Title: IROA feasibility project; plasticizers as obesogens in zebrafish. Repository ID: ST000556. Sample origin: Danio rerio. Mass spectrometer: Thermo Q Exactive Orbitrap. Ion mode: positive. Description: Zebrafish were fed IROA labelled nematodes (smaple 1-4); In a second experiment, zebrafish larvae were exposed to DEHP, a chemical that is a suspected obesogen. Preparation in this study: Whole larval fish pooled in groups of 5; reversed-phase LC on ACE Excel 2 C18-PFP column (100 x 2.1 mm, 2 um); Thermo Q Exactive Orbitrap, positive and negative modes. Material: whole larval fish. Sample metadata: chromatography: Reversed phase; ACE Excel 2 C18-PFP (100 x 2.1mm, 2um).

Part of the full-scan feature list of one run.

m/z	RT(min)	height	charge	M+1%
139.988	0.07	7.3e5	-	-
117.028	0.07	6.8e5	-	-
78.999	0.07	6.6e5	-	-
140.995	0.07	5.9e5	-	-
131.533	0.07	5.5e5	-	-
117.139	0.07	5.3e5	-	-
91.006	0.07	4.1e5	1	11
137.988	0.07	4.0e5	-	-
122.964	0.07	3.5e5	-	-
98.512	0.07	2.1e8	-	-
182.985	0.07	4.7e7	1	6
141.958	0.07	3.4e7	-	-
98.014	0.07	2.4e7	-	-
90.526	0.07	1.8e7	-	-
99.512	0.07	1.5e7	-	-
113.963	0.07	1.5e7	1	2
102.034	0.07	1.5e7	-	-
99.013	0.07	1.3e7	1	7
97.515	0.07	1.3e7	-	-
77.999	0.07	8.0e6	-	-
100.510	0.07	6.3e6	-	-
81.521	0.07	6.0e6	-	-
154.990	0.07	5.9e6	1	4
181.988	0.07	5.0e6	-	-
140.961	0.07	4.2e6	-	-
180.990	0.07	3.2e6	-	-
167.012	0.07	2.8e6	-	-
139.963	0.07	2.4e6	-	-
112.967	0.07	1.9e6	-	-
186.980	0.07	1.5e6	-	-
91.027	0.07	1.3e6	-	-
143.958	0.07	1.2e6	-	-
101.509	0.07	1.0e6	-	-
131.974	0.07	8.7e5	-	-
286.891	0.07	7.3e5	-	-
105.520	0.07	6.2e5	-	-
136.966	0.07	5.9e5	-	-
77.001	0.07	5.8e5	-	-
107.517	0.07	5.3e5	-	-
224.011	0.07	4.5e5	-	-
